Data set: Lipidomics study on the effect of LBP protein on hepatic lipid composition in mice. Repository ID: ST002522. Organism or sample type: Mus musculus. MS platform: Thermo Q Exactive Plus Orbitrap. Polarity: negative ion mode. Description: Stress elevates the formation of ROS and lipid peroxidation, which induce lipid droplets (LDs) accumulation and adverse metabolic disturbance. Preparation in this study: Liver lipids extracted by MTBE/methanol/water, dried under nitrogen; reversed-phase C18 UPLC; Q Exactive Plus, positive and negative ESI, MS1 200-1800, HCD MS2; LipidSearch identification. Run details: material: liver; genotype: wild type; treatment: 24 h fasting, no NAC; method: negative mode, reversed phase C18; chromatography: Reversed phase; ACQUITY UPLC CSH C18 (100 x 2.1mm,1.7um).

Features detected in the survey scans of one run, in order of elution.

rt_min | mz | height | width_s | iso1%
6.46 | 841.5028 | 7.8e4 | 10 | -
6.46 | 967.4498 | 7.6e4 | 7 | 43
6.46 | 1035.4372 | 5.8e4 | 7 | -
6.48 | 905.5203 | 3.7e5 | 7 | 54
6.48 | 846.5297 | 1.8e5 | 13 | 57
6.48 | 548.4088 | 7.0e4 | 7 | -
6.48 | 400.1564 | 7.0e4 | 57 | -
6.48 | 917.5412 | 6.6e4 | 13 | 70
6.48 | 820.5681 | 6.1e4 | 11 | 54
6.51 | 731.3985 | 3.7e5 | 7 | 50
6.51 | 617.4215 | 2.9e5 | 7 | 33
6.51 | 685.4085 | 2.2e5 | 7 | 35
6.51 | 757.4145 | 1.8e5 | 7 | 54
6.51 | 607.3924 | 1.7e5 | 6 | 39
6.51 | 634.4120 | 1.3e5 | 7 | 43
6.51 | 1124.3761 | 1.2e5 | 67 | 35
6.51 | 633.4083 | 8.9e4 | 7 | -
6.51 | 571.4160 | 8.4e4 | 6 | -
6.51 | 896.5464 | 7.2e4 | 10 | 52
6.53 | 901.5458 | 2.8e5 | 11 | 47
6.53 | 549.2198 | 2.5e5 | 10 | 46
6.53 | 522.3928 | 2.3e5 | 8 | 29
6.53 | 643.4386 | 1.5e5 | 7 | 39
6.53 | 711.4244 | 1.4e5 | 6 | 42
6.53 | 686.4647 | 9.5e4 | 6 | -
6.53 | 797.5160 | 8.1e4 | 34 | -
6.53 | 719.4555 | 6.6e4 | 6 | -
6.55 | 779.5067 | 2.7e5 | 19 | -
6.55 | 642.4393 | 8.1e4 | 8 | -
6.58 | 843.5186 | 7.3e5 | 8 | 48
6.58 | 822.5298 | 5.0e5 | 8 | 50
6.58 | 743.3990 | 6.4e4 | 7 | 72
6.62 | 397.2050 | 2.2e5 | 7 | 31
6.62 | 831.5031 | 1.9e5 | 18 | -
6.62 | 442.2029 | 1.0e5 | 7 | 33
6.65 | 818.5558 | 2.0e5 | 18 | 43
6.65 | 805.4872 | 6.9e4 | 7 | -
6.65 | 859.4469 | 6.8e4 | 6 | -
6.67 | 869.5344 | 7.8e5 | 8 | 56
6.67 | 621.4377 | 1.2e5 | 7 | 42
